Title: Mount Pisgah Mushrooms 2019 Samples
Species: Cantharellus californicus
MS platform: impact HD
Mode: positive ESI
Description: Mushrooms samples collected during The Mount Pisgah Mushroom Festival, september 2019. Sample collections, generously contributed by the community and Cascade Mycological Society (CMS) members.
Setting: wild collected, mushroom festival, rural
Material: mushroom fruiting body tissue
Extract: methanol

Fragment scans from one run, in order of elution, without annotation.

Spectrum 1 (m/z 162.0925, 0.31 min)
mass/charge | 60.0526 | 85.0011 | 86.0051 | 102.0661 | 103.0136 | 103.0692 | 104.0169 | 162.0923
Relative intensity | 40 | 523 | 41 | 928 | 806 | 75 | 50 | 1000

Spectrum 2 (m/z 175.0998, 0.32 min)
mass/charge | 70.0362 | 71.0197 | 71.0385 | 98.0351 | 112.0618 | 114.0316 | 116.0468 | 117.0309 | 130.0746 | 131.0773 | 158.0713 | 175.0988
Relative intensity | 1000 | 106 | 45 | 136 | 71 | 95 | 154 | 86 | 499 | 40 | 56 | 59

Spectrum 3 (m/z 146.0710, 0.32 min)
mass/charge | 69.0040 | 84.0172 | 85.0009 | 85.0210 | 86.0330 | 87.0171 | 102.0298 | 111.0310 | 146.0706
Relative intensity | 51 | 1000 | 44 | 41 | 595 | 285 | 41 | 86 | 160

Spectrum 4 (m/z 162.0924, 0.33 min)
mass/charge | 85.0009 | 102.0659 | 103.0135 | 103.0697 | 162.0923
Relative intensity | 565 | 1000 | 834 | 58 | 968

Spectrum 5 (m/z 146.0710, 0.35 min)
mass/charge | 69.0045 | 84.0170 | 86.0331 | 87.0167 | 87.0361 | 111.0306 | 130.0276 | 146.0708
Relative intensity | 107 | 1000 | 743 | 317 | 43 | 76 | 55 | 126

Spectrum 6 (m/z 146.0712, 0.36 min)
mass/charge | 69.0045 | 70.0363 | 83.0336 | 84.0171 | 84.0528 | 86.0330 | 87.0172 | 102.0299 | 130.0248 | 146.0722
Relative intensity | 83 | 46 | 51 | 1000 | 61 | 889 | 503 | 59 | 70 | 177

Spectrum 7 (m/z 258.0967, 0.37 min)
mass/charge | 86.0694 | 98.9577 | 104.0819 | 124.0158 | 124.9767 | 125.0194 | 166.0425 | 184.0552
Relative intensity | 105 | 58 | 250 | 1000 | 399 | 91 | 47 | 228

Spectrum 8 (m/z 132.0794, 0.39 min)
mass/charge | 69.0408 | 70.0364 | 82.0140 | 84.0158 | 85.0193 | 86.0695 | 87.0723 | 91.9975 | 119.0113
Relative intensity | 138 | 267 | 58 | 117 | 48 | 1000 | 86 | 127 | 273

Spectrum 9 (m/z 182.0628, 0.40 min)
mass/charge | 77.0108 | 91.0278 | 92.0305 | 95.0234 | 107.0242 | 118.0421 | 119.0252 | 120.0283 | 123.0206 | 136.0534 | 137.0570 | 147.0229
Relative intensity | 90 | 1000 | 63 | 387 | 162 | 69 | 535 | 63 | 409 | 567 | 68 | 51

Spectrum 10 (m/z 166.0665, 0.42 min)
mass/charge | 77.0107 | 91.0279 | 93.0436 | 95.0238 | 103.0287 | 104.0320 | 105.0197 | 120.0570 | 121.0611
Relative intensity | 62 | 88 | 64 | 53 | 750 | 48 | 57 | 1000 | 120

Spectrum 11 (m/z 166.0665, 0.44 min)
mass/charge | 77.0112 | 79.0266 | 91.0274 | 93.0434 | 95.0224 | 103.0288 | 104.0324 | 105.0196 | 120.0570 | 121.0601
Relative intensity | 59 | 42 | 86 | 59 | 44 | 690 | 59 | 64 | 1000 | 103

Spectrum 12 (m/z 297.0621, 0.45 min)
mass/charge | 97.0014 | 120.0569 | 122.0460 | 131.0316 | 132.0573 | 136.0397 | 137.0250 | 149.0245 | 152.0355 | 162.0725 | 166.0529 | 216.0848 | 231.1263 | 234.1007
Relative intensity | 86 | 414 | 124 | 116 | 88 | 213 | 100 | 89 | 268 | 98 | 1000 | 120 | 136 | 181

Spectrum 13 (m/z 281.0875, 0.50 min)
mass/charge | 100.0493 | 120.0564 | 130.0269 | 132.0580 | 136.0393 | 137.0241 | 137.0390 | 150.0559 | 152.0355 | 166.0654 | 234.1017 | 281.0881
Relative intensity | 51 | 328 | 43 | 70 | 1000 | 116 | 105 | 103 | 202 | 69 | 53 | 264

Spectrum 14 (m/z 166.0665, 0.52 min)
mass/charge | 77.0106 | 79.0261 | 91.0277 | 93.0435 | 95.0231 | 103.0288 | 104.0324 | 105.0194 | 120.0571 | 121.0598
Relative intensity | 80 | 51 | 83 | 86 | 43 | 824 | 78 | 55 | 1000 | 105

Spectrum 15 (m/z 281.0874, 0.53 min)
mass/charge | 70.0359 | 120.0572 | 123.0568 | 132.0563 | 136.0396 | 137.0233 | 137.0406 | 150.0573 | 152.0366 | 166.0652 | 180.0469 | 181.0812 | 279.1150 | 281.0860
Relative intensity | 70 | 333 | 70 | 104 | 1000 | 171 | 134 | 208 | 177 | 67 | 59 | 56 | 66 | 459

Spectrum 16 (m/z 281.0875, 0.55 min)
mass/charge | 91.0273 | 101.0325 | 120.0563 | 123.0580 | 132.0574 | 136.0397 | 137.0008 | 137.0227 | 137.0421 | 150.0568 | 152.0361 | 166.0676 | 279.1223 | 281.0865
Relative intensity | 76 | 90 | 177 | 93 | 150 | 924 | 85 | 369 | 240 | 430 | 93 | 91 | 77 | 1000

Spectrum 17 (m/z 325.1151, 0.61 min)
mass/charge | 85.0028 | 91.0280 | 97.0004 | 105.0440 | 112.0149 | 120.0575 | 127.0145 | 132.0574 | 143.0343 | 166.0678 | 223.0417 | 264.1092 | 292.1105 | 325.1150
Relative intensity | 67 | 53 | 63 | 48 | 58 | 221 | 60 | 167 | 48 | 101 | 59 | 212 | 75 | 1000

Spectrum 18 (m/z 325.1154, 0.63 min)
mass/charge | 85.0012 | 120.0563 | 127.0153 | 130.0411 | 132.0575 | 144.0608 | 165.0364 | 166.0688 | 169.0275 | 221.0153 | 223.0474 | 264.1067 | 292.1046 | 325.1154
Relative intensity | 94 | 151 | 81 | 38 | 109 | 48 | 38 | 51 | 51 | 42 | 70 | 78 | 102 | 1000

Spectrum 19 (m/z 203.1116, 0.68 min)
mass/charge | 79.0272 | 91.0272 | 115.0301 | 117.0346 | 118.0415 | 130.0424 | 132.0585 | 142.0435 | 143.0512 | 144.0594 | 146.0384 | 159.0705 | 170.0399 | 188.0519
Relative intensity | 158 | 220 | 236 | 149 | 1000 | 175 | 346 | 266 | 427 | 328 | 868 | 128 | 137 | 127

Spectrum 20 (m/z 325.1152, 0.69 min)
mass/charge | 85.0002 | 97.0027 | 109.0034 | 127.0165 | 132.0589 | 139.0170 | 145.0287 | 152.0121 | 223.0450 | 264.1112 | 280.1270 | 292.1063 | 310.1171 | 325.1151
Relative intensity | 166 | 51 | 72 | 66 | 63 | 48 | 77 | 54 | 129 | 57 | 46 | 66 | 46 | 1000

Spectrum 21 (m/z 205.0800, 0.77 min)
mass/charge | 91.0274 | 115.0301 | 117.0357 | 118.0412 | 130.0420 | 132.0581 | 142.0439 | 143.0507 | 144.0591 | 146.0390 | 147.0417 | 159.0706 | 170.0400 | 188.0520
Relative intensity | 104 | 201 | 148 | 989 | 174 | 296 | 239 | 481 | 415 | 1000 | 92 | 174 | 151 | 161

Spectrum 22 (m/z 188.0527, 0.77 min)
mass/charge | 91.0270 | 115.0295 | 116.0366 | 117.0338 | 118.0416 | 119.0440 | 142.0444 | 143.0513 | 144.0256 | 144.0578 | 146.0388 | 147.0410 | 162.0358 | 170.0406
Relative intensity | 221 | 318 | 99 | 169 | 1000 | 99 | 289 | 689 | 87 | 299 | 279 | 87 | 115 | 127

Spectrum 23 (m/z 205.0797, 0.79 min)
mass/charge | 91.0288 | 115.0308 | 117.0352 | 118.0414 | 130.0427 | 132.0580 | 142.0427 | 143.0511 | 144.0589 | 146.0383 | 147.0417 | 159.0708 | 170.0409 | 188.0505
Relative intensity | 87 | 190 | 112 | 1000 | 134 | 236 | 224 | 377 | 402 | 858 | 103 | 171 | 187 | 125

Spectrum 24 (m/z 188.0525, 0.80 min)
mass/charge | 91.0275 | 115.0298 | 116.0388 | 117.0338 | 118.0412 | 119.0445 | 139.0209 | 142.0437 | 143.0510 | 144.0583 | 146.0384 | 155.0375 | 162.0345 | 170.0421
Relative intensity | 208 | 432 | 75 | 203 | 1000 | 71 | 71 | 252 | 628 | 335 | 258 | 81 | 96 | 159

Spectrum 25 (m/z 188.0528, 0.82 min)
mass/charge | 91.0275 | 115.0300 | 116.0288 | 117.0335 | 118.0410 | 139.0232 | 142.0435 | 143.0516 | 144.0227 | 144.0583 | 146.0387 | 155.0384 | 162.0361 | 170.0419
Relative intensity | 154 | 418 | 90 | 126 | 1000 | 53 | 304 | 787 | 64 | 379 | 264 | 52 | 71 | 218

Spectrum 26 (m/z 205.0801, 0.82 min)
mass/charge | 91.0281 | 115.0295 | 117.0359 | 118.0415 | 130.0422 | 132.0580 | 142.0438 | 143.0508 | 144.0588 | 146.0387 | 147.0420 | 159.0706 | 170.0399 | 188.0521
Relative intensity | 96 | 188 | 101 | 1000 | 147 | 297 | 241 | 469 | 397 | 970 | 70 | 157 | 201 | 111

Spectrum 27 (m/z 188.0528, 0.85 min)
mass/charge | 91.0280 | 115.0301 | 116.0333 | 117.0337 | 118.0416 | 119.0454 | 139.0229 | 142.0433 | 143.0509 | 144.0584 | 146.0394 | 155.0406 | 162.0346 | 170.0415
Relative intensity | 191 | 331 | 86 | 168 | 1000 | 116 | 78 | 221 | 766 | 291 | 311 | 47 | 63 | 158

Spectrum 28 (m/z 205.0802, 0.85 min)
mass/charge | 91.0268 | 115.0299 | 117.0358 | 118.0416 | 130.0424 | 132.0584 | 142.0430 | 143.0511 | 144.0589 | 146.0385 | 147.0427 | 159.0716 | 170.0407 | 188.0526
Relative intensity | 110 | 141 | 95 | 1000 | 140 | 252 | 198 | 390 | 361 | 906 | 86 | 150 | 195 | 112

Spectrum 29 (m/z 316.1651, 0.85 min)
mass/charge | 81.0414 | 85.0013 | 107.0252 | 109.0405 | 125.0359 | 137.0376 | 138.0415 | 144.0813 | 153.0341 | 237.0606 | 238.0613 | 239.0764 | 314.1493 | 316.1653
Relative intensity | 53 | 675 | 166 | 447 | 60 | 1000 | 103 | 166 | 192 | 293 | 53 | 80 | 154 | 344

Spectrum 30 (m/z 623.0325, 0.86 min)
mass/charge | 289.9318 | 331.9458 | 351.9534 | 393.9642 | 413.9712 | 415.9664 | 455.9822 | 475.9898 | 477.9854 | 540.0037 | 541.0085 | 558.0161 | 623.0312
Relative intensity | 38 | 74 | 46 | 143 | 69 | 94 | 132 | 149 | 242 | 732 | 79 | 229 | 1000

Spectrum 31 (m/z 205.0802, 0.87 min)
mass/charge | 91.0273 | 115.0303 | 117.0359 | 118.0414 | 119.0442 | 130.0422 | 132.0580 | 142.0435 | 143.0510 | 144.0586 | 146.0385 | 159.0712 | 170.0405 | 188.0522
Relative intensity | 95 | 224 | 121 | 1000 | 65 | 183 | 207 | 205 | 376 | 399 | 783 | 148 | 146 | 102

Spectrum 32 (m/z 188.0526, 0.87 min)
mass/charge | 91.0271 | 115.0297 | 116.0335 | 117.0339 | 118.0412 | 119.0449 | 139.0247 | 142.0432 | 143.0510 | 144.0224 | 144.0579 | 146.0393 | 162.0341 | 170.0426
Relative intensity | 152 | 307 | 104 | 135 | 1000 | 86 | 51 | 268 | 684 | 64 | 234 | 293 | 73 | 88

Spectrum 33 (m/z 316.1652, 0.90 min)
mass/charge | 81.0423 | 85.0011 | 107.0239 | 109.0407 | 125.0371 | 137.0376 | 138.0400 | 144.0805 | 153.0337 | 155.0507 | 237.0613 | 239.0766 | 314.1499 | 316.1650
Relative intensity | 135 | 673 | 80 | 534 | 116 | 1000 | 61 | 242 | 219 | 71 | 228 | 60 | 171 | 271

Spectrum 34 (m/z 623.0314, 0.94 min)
mass/charge | 289.9314 | 331.9432 | 351.9528 | 353.9495 | 393.9618 | 413.9715 | 415.9682 | 455.9821 | 475.9880 | 477.9855 | 540.0041 | 541.0062 | 558.0161 | 623.0317
Relative intensity | 47 | 57 | 44 | 42 | 131 | 73 | 111 | 106 | 132 | 251 | 689 | 93 | 213 | 1000

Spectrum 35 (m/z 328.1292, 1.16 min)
mass/charge | 85.0008 | 121.0032 | 129.0576 | 139.0159 | 144.0795 | 223.0445 | 224.0461 | 328.1295
Relative intensity | 93 | 40 | 42 | 206 | 84 | 1000 | 115 | 251

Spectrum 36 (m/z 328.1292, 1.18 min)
mass/charge | 85.0021 | 139.0172 | 140.0205 | 144.0797 | 195.0478 | 223.0443 | 224.0478 | 328.1311
Relative intensity | 108 | 197 | 55 | 96 | 43 | 1000 | 65 | 211

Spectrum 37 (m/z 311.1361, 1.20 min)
mass/charge | 85.0045 | 107.0633 | 131.0614 | 136.0368 | 137.0349 | 138.0127 | 148.0429 | 165.0673 | 179.0470 | 193.0653 | 209.0648 | 225.0049 | 309.1214 | 311.1362
Relative intensity | 52 | 53 | 41 | 80 | 43 | 40 | 130 | 44 | 44 | 55 | 43 | 54 | 154 | 1000

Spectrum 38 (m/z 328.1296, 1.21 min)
mass/charge | 85.0006 | 139.0164 | 144.0805 | 181.0351 | 223.0437 | 224.0472 | 328.1290
Relative intensity | 135 | 222 | 107 | 45 | 1000 | 145 | 180

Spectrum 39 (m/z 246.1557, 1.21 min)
mass/charge | 81.0064 | 83.0218 | 85.0011 | 86.0050 | 99.0185 | 102.0292 | 103.0325 | 109.0042 | 119.0612 | 127.0154 | 144.0789 | 185.0623 | 187.0795 | 246.1553
Relative intensity | 75 | 144 | 1000 | 124 | 224 | 170 | 55 | 128 | 58 | 156 | 148 | 87 | 71 | 67

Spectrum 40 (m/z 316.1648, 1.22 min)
mass/charge | 81.0415 | 85.0013 | 109.0402 | 137.0376 | 138.0402 | 144.0808 | 155.0492 | 190.1062 | 239.0765 | 316.1646
Relative intensity | 91 | 428 | 385 | 1000 | 43 | 86 | 89 | 80 | 57 | 244

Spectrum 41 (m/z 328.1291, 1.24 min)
mass/charge | 85.0014 | 95.0234 | 139.0172 | 144.0822 | 223.0441 | 224.0481 | 328.1306
Relative intensity | 153 | 50 | 224 | 52 | 1000 | 165 | 198

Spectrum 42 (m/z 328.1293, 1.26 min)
mass/charge | 85.0012 | 97.0026 | 139.0171 | 144.0807 | 223.0439 | 224.0484 | 328.1285
Relative intensity | 160 | 61 | 205 | 55 | 1000 | 71 | 178

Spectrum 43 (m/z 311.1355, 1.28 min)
mass/charge | 85.0003 | 105.0436 | 121.0417 | 135.0590 | 136.0397 | 140.0479 | 148.0405 | 179.0521 | 195.0795 | 203.0485 | 227.0401 | 234.0651 | 309.1176 | 311.1353
Relative intensity | 32 | 42 | 35 | 25 | 115 | 27 | 63 | 44 | 43 | 25 | 28 | 30 | 44 | 1000

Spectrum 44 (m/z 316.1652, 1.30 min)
mass/charge | 81.0417 | 85.0012 | 109.0401 | 119.0256 | 127.0518 | 137.0372 | 138.0417 | 144.0819 | 155.0512 | 190.1070 | 211.0802 | 239.0767 | 316.1646
Relative intensity | 96 | 532 | 426 | 50 | 41 | 1000 | 65 | 79 | 59 | 56 | 45 | 51 | 301

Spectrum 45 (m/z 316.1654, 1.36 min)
mass/charge | 81.0418 | 85.0016 | 109.0400 | 137.0381 | 138.0405 | 141.0672 | 144.0795 | 155.0495 | 190.1071 | 239.0798 | 316.1649
Relative intensity | 77 | 566 | 530 | 1000 | 107 | 49 | 118 | 99 | 51 | 76 | 338

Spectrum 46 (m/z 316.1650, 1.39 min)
mass/charge | 81.0418 | 85.0011 | 109.0402 | 119.0244 | 137.0374 | 138.0410 | 144.0802 | 155.0487 | 239.0753 | 316.1633
Relative intensity | 97 | 419 | 427 | 44 | 1000 | 52 | 197 | 89 | 66 | 304

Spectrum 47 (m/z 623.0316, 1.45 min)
mass/charge | 287.9355 | 331.9444 | 351.9536 | 393.9641 | 413.9716 | 415.9654 | 455.9827 | 457.9794 | 475.9890 | 477.9857 | 540.0041 | 541.0077 | 558.0148 | 623.0319
Relative intensity | 44 | 80 | 67 | 135 | 73 | 105 | 114 | 67 | 156 | 271 | 775 | 88 | 214 | 1000

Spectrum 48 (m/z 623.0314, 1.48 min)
mass/charge | 289.9311 | 331.9434 | 351.9513 | 353.9452 | 393.9642 | 413.9703 | 415.9663 | 455.9829 | 475.9895 | 477.9849 | 540.0040 | 541.0064 | 558.0148 | 623.0319
Relative intensity | 43 | 56 | 56 | 46 | 173 | 94 | 89 | 129 | 152 | 287 | 762 | 85 | 247 | 1000

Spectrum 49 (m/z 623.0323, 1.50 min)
mass/charge | 289.9314 | 331.9429 | 339.1320 | 351.9507 | 393.9634 | 413.9713 | 415.9665 | 455.9836 | 475.9890 | 477.9858 | 540.0032 | 541.0046 | 558.0153 | 623.0308
Relative intensity | 61 | 72 | 58 | 48 | 160 | 88 | 110 | 180 | 165 | 273 | 791 | 59 | 262 | 1000

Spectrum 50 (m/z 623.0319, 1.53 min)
mass/charge | 331.9437 | 339.1320 | 351.9531 | 393.9638 | 413.9703 | 415.9666 | 455.9827 | 457.9821 | 475.9896 | 477.9847 | 540.0038 | 541.0093 | 558.0155 | 623.0324
Relative intensity | 69 | 49 | 52 | 124 | 99 | 87 | 114 | 49 | 130 | 285 | 774 | 91 | 192 | 1000

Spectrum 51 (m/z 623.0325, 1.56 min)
mass/charge | 331.9445 | 339.1312 | 351.9518 | 393.9620 | 413.9716 | 415.9655 | 455.9820 | 457.9767 | 475.9906 | 477.9848 | 540.0051 | 541.0055 | 558.0146 | 623.0311
Relative intensity | 69 | 52 | 56 | 186 | 73 | 96 | 102 | 55 | 145 | 232 | 804 | 87 | 250 | 1000

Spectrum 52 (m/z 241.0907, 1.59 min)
mass/charge | 83.0221 | 85.0017 | 91.0279 | 93.0429 | 95.0229 | 117.0433 | 133.0396 | 135.0581 | 147.0578 | 151.0539 | 180.9975 | 185.0602 | 199.0084 | 239.0724
Relative intensity | 188 | 1000 | 118 | 74 | 80 | 58 | 54 | 54 | 52 | 58 | 98 | 159 | 67 | 169

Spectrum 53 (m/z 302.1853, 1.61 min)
mass/charge | 81.0438 | 85.0009 | 91.0274 | 95.0584 | 97.0384 | 98.0422 | 109.0415 | 123.0205 | 123.0577 | 138.0705 | 141.0687 | 144.0800 | 217.0230 | 302.1841
Relative intensity | 138 | 1000 | 89 | 158 | 313 | 58 | 57 | 56 | 258 | 50 | 182 | 264 | 49 | 486

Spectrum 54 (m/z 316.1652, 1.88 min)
mass/charge | 81.0421 | 85.0011 | 109.0402 | 110.0426 | 119.0247 | 137.0378 | 138.0416 | 144.0807 | 155.0483 | 216.0717 | 239.0781 | 316.1659
Relative intensity | 60 | 466 | 449 | 40 | 52 | 1000 | 81 | 159 | 87 | 42 | 92 | 308

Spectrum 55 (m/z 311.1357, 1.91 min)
mass/charge | 121.0426 | 124.0173 | 143.0626 | 179.0481 | 184.9893 | 195.0466 | 204.0868 | 209.0287 | 220.0830 | 222.0578 | 291.1049 | 295.1581 | 309.1203 | 311.1344
Relative intensity | 22 | 32 | 22 | 68 | 21 | 25 | 26 | 31 | 22 | 21 | 29 | 25 | 111 | 1000

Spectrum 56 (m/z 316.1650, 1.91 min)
mass/charge | 81.0436 | 85.0008 | 109.0403 | 127.0513 | 137.0374 | 138.0408 | 144.0807 | 145.0820 | 155.0500 | 211.0796 | 239.0774 | 316.1659
Relative intensity | 128 | 426 | 555 | 52 | 1000 | 113 | 119 | 41 | 79 | 49 | 72 | 333

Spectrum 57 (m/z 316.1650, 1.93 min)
mass/charge | 81.0417 | 85.0016 | 109.0404 | 119.0254 | 137.0376 | 138.0414 | 144.0810 | 155.0508 | 239.0757 | 316.1646
Relative intensity | 123 | 588 | 475 | 53 | 1000 | 105 | 111 | 58 | 74 | 259

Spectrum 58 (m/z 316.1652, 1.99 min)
mass/charge | 81.0420 | 85.0014 | 109.0402 | 137.0374 | 138.0402 | 144.0808 | 239.0768 | 257.0873 | 316.1647
Relative intensity | 105 | 498 | 489 | 1000 | 70 | 119 | 74 | 43 | 302

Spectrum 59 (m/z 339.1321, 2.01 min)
mass/charge | 107.0592 | 123.0568 | 143.0515 | 158.9762 | 166.9831 | 178.0348 | 183.0477 | 187.0450 | 193.0058 | 199.0110 | 217.0218 | 235.0361 | 276.1606 | 339.1319
Relative intensity | 26 | 32 | 29 | 23 | 22 | 24 | 39 | 54 | 21 | 58 | 61 | 29 | 24 | 1000

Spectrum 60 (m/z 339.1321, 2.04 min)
mass/charge | 139.0187 | 166.1026 | 175.0089 | 178.0407 | 179.0467 | 183.0420 | 204.0100 | 207.0542 | 217.0222 | 225.0257 | 233.1228 | 235.0303 | 291.0782 | 339.1322
Relative intensity | 16 | 20 | 18 | 22 | 19 | 48 | 16 | 32 | 47 | 19 | 23 | 27 | 20 | 1000

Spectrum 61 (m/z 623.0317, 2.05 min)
mass/charge | 289.9304 | 311.1371 | 331.9440 | 339.1327 | 393.9645 | 413.9708 | 415.9678 | 455.9837 | 475.9890 | 477.9852 | 540.0043 | 541.0076 | 558.0149 | 623.0312
Relative intensity | 52 | 150 | 69 | 161 | 108 | 79 | 85 | 122 | 165 | 258 | 706 | 77 | 228 | 1000

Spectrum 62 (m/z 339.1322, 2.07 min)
mass/charge | 91.0277 | 98.0335 | 111.0275 | 138.9831 | 152.0487 | 183.0460 | 188.9887 | 199.0063 | 204.9950 | 205.0244 | 206.9965 | 217.0248 | 223.0110 | 339.1309
Relative intensity | 17 | 17 | 22 | 23 | 20 | 19 | 20 | 25 | 16 | 19 | 20 | 18 | 17 | 1000

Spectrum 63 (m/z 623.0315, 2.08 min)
mass/charge | 311.1364 | 331.9448 | 339.1326 | 351.9536 | 393.9648 | 413.9705 | 415.9665 | 455.9832 | 475.9909 | 477.9858 | 540.0044 | 541.0061 | 558.0159 | 623.0319
Relative intensity | 213 | 80 | 234 | 67 | 151 | 97 | 92 | 143 | 130 | 297 | 739 | 106 | 231 | 1000

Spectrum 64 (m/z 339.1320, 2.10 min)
mass/charge | 98.9519 | 110.0491 | 122.0415 | 123.0589 | 138.9838 | 141.0008 | 164.0437 | 165.0309 | 166.0600 | 166.1027 | 192.0833 | 225.0062 | 309.1161 | 339.1320
Relative intensity | 15 | 13 | 15 | 12 | 16 | 11 | 13 | 12 | 11 | 13 | 15 | 11 | 11 | 1000

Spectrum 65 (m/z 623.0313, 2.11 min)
mass/charge | 289.9310 | 311.1360 | 331.9452 | 339.1326 | 393.9633 | 413.9693 | 415.9697 | 455.9804 | 475.9895 | 477.9854 | 540.0036 | 541.0054 | 558.0172 | 623.0320
Relative intensity | 43 | 226 | 84 | 284 | 148 | 84 | 87 | 121 | 136 | 268 | 695 | 76 | 185 | 1000

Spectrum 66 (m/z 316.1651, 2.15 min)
mass/charge | 81.0422 | 85.0010 | 109.0402 | 110.0439 | 119.0247 | 137.0375 | 138.0411 | 144.0804 | 155.0508 | 157.0662 | 239.0774 | 316.1645
Relative intensity | 94 | 507 | 478 | 43 | 46 | 1000 | 81 | 154 | 59 | 40 | 57 | 245

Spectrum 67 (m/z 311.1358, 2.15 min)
mass/charge | 85.0021 | 91.0278 | 107.0239 | 112.0604 | 132.0575 | 135.0579 | 143.0644 | 177.0693 | 179.0499 | 193.0681 | 195.0806 | 293.1198 | 309.1220 | 311.1358
Relative intensity | 34 | 19 | 21 | 18 | 24 | 20 | 22 | 30 | 83 | 18 | 23 | 22 | 133 | 1000

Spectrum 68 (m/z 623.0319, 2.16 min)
mass/charge | 311.1350 | 331.9447 | 339.1318 | 351.9511 | 393.9638 | 413.9700 | 415.9659 | 455.9827 | 475.9904 | 477.9843 | 540.0038 | 541.0039 | 558.0143 | 623.0319
Relative intensity | 165 | 76 | 192 | 44 | 159 | 104 | 102 | 92 | 140 | 255 | 704 | 69 | 241 | 1000

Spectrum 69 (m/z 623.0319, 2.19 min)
mass/charge | 289.9305 | 331.9411 | 339.1329 | 351.9511 | 393.9646 | 413.9710 | 415.9648 | 455.9837 | 475.9884 | 477.9850 | 540.0033 | 541.0082 | 558.0140 | 623.0323
Relative intensity | 50 | 75 | 68 | 67 | 138 | 96 | 105 | 145 | 146 | 272 | 870 | 87 | 268 | 1000

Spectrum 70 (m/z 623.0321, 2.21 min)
mass/charge | 289.9300 | 331.9447 | 351.9503 | 393.9622 | 413.9694 | 415.9669 | 455.9832 | 475.9900 | 477.9853 | 478.9858 | 540.0039 | 541.0078 | 558.0139 | 623.0314
Relative intensity | 59 | 64 | 51 | 146 | 103 | 92 | 131 | 145 | 267 | 41 | 701 | 77 | 236 | 1000

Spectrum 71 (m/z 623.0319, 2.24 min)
mass/charge | 331.9440 | 351.9502 | 393.9616 | 413.9703 | 415.9638 | 455.9840 | 475.9901 | 477.9851 | 540.0031 | 541.0060 | 558.0138 | 623.0315
Relative intensity | 80 | 57 | 133 | 111 | 100 | 132 | 128 | 276 | 828 | 89 | 202 | 1000

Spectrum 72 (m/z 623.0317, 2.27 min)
mass/charge | 289.9314 | 331.9438 | 351.9510 | 393.9652 | 413.9729 | 415.9662 | 455.9809 | 457.9801 | 475.9893 | 477.9843 | 540.0026 | 541.0064 | 558.0152 | 623.0317
Relative intensity | 38 | 85 | 58 | 183 | 102 | 97 | 163 | 48 | 149 | 309 | 841 | 99 | 268 | 1000

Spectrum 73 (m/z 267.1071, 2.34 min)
mass/charge | 105.0440 | 131.0626 | 133.0784 | 135.0573 | 136.0371 | 145.0437 | 145.0778 | 173.0771 | 178.0667 | 183.0149 | 220.1194 | 248.1144 | 265.0911 | 267.1086
Relative intensity | 153 | 196 | 151 | 238 | 205 | 139 | 153 | 131 | 331 | 137 | 163 | 166 | 435 | 1000

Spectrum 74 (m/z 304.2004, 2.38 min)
mass/charge | 85.0010 | 95.0592 | 97.0750 | 118.0263 | 123.0572 | 124.0156 | 125.0729 | 144.0810 | 210.1338 | 227.1118 | 228.1428 | 244.1384 | 246.1550 | 304.2008
Relative intensity | 1000 | 64 | 103 | 136 | 80 | 84 | 119 | 172 | 97 | 226 | 173 | 153 | 74 | 434

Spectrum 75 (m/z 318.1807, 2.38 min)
mass/charge | 83.0579 | 85.0013 | 102.0663 | 111.0556 | 139.0538 | 144.0791 | 157.0654 | 175.0765 | 258.1558 | 259.1031 | 280.1780 | 298.1908 | 316.2005 | 318.1808
Relative intensity | 149 | 807 | 116 | 298 | 476 | 154 | 1000 | 249 | 358 | 180 | 144 | 161 | 378 | 503

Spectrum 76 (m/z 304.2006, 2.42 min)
mass/charge | 85.0011 | 86.0035 | 97.0746 | 107.0615 | 118.0260 | 124.0158 | 125.0732 | 144.0800 | 210.1327 | 227.1119 | 228.1445 | 244.1408 | 246.1548 | 304.2000
Relative intensity | 1000 | 50 | 86 | 46 | 284 | 79 | 152 | 134 | 66 | 285 | 111 | 70 | 67 | 367

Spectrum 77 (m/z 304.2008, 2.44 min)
mass/charge | 85.0013 | 97.0750 | 107.0614 | 118.0260 | 123.0566 | 124.0158 | 125.0726 | 144.0806 | 210.1323 | 227.1120 | 228.1445 | 244.1407 | 246.1566 | 304.2007
Relative intensity | 1000 | 88 | 51 | 230 | 57 | 65 | 161 | 141 | 143 | 229 | 164 | 85 | 99 | 310

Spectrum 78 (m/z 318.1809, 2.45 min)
mass/charge | 83.0580 | 85.0011 | 93.0431 | 111.0558 | 121.0410 | 129.0674 | 139.0536 | 144.0798 | 157.0654 | 158.0692 | 175.0774 | 241.0927 | 259.1034 | 318.1802
Relative intensity | 179 | 964 | 83 | 288 | 75 | 53 | 608 | 199 | 1000 | 109 | 241 | 179 | 134 | 565

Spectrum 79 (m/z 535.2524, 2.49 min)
mass/charge | 125.0338 | 169.0644 | 183.0809 | 184.0882 | 210.1061 | 237.1315 | 241.1266 | 285.1557 | 329.1833 | 397.2482 | 398.2572 | 399.2619 | 447.2328 | 535.2515
Relative intensity | 355 | 212 | 203 | 119 | 99 | 131 | 208 | 128 | 325 | 442 | 1000 | 377 | 314 | 884

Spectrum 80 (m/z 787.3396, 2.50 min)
mass/charge | 86.0332 | 113.0465 | 131.0590 | 226.1030 | 257.0999 | 275.1113 | 383.1370 | 387.1805 | 405.1913 | 513.2155 | 531.2261 | 532.2305 | 661.3046 | 787.3384
Relative intensity | 122 | 116 | 537 | 102 | 737 | 327 | 102 | 352 | 268 | 248 | 420 | 109 | 249 | 1000

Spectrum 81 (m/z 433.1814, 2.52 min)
mass/charge | 128.0485 | 139.0512 | 174.0580 | 210.1059 | 227.1090 | 228.1423 | 233.1089 | 246.1541 | 295.1775 | 296.1812 | 297.1922 | 345.1630 | 431.2523 | 433.1801
Relative intensity | 446 | 331 | 303 | 510 | 251 | 297 | 261 | 759 | 292 | 1000 | 284 | 268 | 380 | 443

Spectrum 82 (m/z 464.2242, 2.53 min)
mass/charge | 121.0782 | 123.0315 | 124.0161 | 125.0198 | 139.0904 | 464.2236
Relative intensity | 48 | 365 | 1000 | 70 | 47 | 798

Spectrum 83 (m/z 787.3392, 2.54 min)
mass/charge | 127.0159 | 131.0586 | 229.1042 | 257.0969 | 275.1118 | 342.1922 | 383.1402 | 387.1779 | 405.1885 | 513.2155 | 531.2272 | 626.2789 | 661.3028 | 787.3396
Relative intensity | 130 | 264 | 347 | 246 | 205 | 158 | 156 | 327 | 166 | 248 | 356 | 242 | 180 | 1000

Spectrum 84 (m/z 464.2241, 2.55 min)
mass/charge | 123.0324 | 124.0162 | 125.0198 | 139.0895 | 464.2231
Relative intensity | 66 | 1000 | 82 | 40 | 701

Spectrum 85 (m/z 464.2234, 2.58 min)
mass/charge | 124.0160 | 125.0189 | 464.2233
Relative intensity | 1000 | 75 | 807

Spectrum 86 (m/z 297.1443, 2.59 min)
mass/charge | 70.0362 | 121.0775 | 140.0486 | 152.0498 | 166.0668 | 174.0715 | 192.0844 | 193.0871 | 194.0993 | 210.0949 | 237.1093 | 238.0923 | 295.1408 | 297.1441
Relative intensity | 59 | 127 | 320 | 97 | 287 | 61 | 1000 | 120 | 88 | 71 | 138 | 250 | 87 | 554

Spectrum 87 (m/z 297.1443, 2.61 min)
mass/charge | 107.0608 | 121.0774 | 131.0623 | 140.0488 | 149.0748 | 152.0499 | 166.0665 | 192.0842 | 193.0873 | 194.0993 | 237.1082 | 238.0926 | 295.1404 | 297.1443
Relative intensity | 85 | 183 | 88 | 351 | 101 | 130 | 304 | 1000 | 110 | 113 | 183 | 240 | 80 | 600

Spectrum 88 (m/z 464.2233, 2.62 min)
mass/charge | 121.0775 | 124.0163 | 125.0203 | 146.0387 | 149.0763 | 176.0712 | 252.1457 | 267.1075 | 288.1684 | 289.1703 | 328.2031 | 331.1559 | 462.2156 | 464.2249
Relative intensity | 82 | 1000 | 66 | 120 | 53 | 125 | 79 | 85 | 163 | 54 | 66 | 69 | 55 | 786

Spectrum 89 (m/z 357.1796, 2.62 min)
mass/charge | 98.0342 | 116.0472 | 144.0445 | 172.0411 | 173.0454 | 184.0779 | 196.1152 | 223.0780 | 225.0940 | 228.1448 | 300.1711 | 322.1901 | 355.1647 | 357.1798
Relative intensity | 92 | 103 | 179 | 910 | 104 | 83 | 86 | 84 | 289 | 85 | 156 | 87 | 378 | 1000

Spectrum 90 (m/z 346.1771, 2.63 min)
mass/charge | 86.0331 | 87.0172 | 112.0511 | 114.0308 | 115.0339 | 125.0731 | 142.0282 | 160.0403 | 258.1552
Relative intensity | 93 | 68 | 66 | 1000 | 81 | 44 | 508 | 323 | 40

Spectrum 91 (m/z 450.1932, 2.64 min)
mass/charge | 300.1345 | 318.1457 | 319.1486
Relative intensity | 174 | 1000 | 176
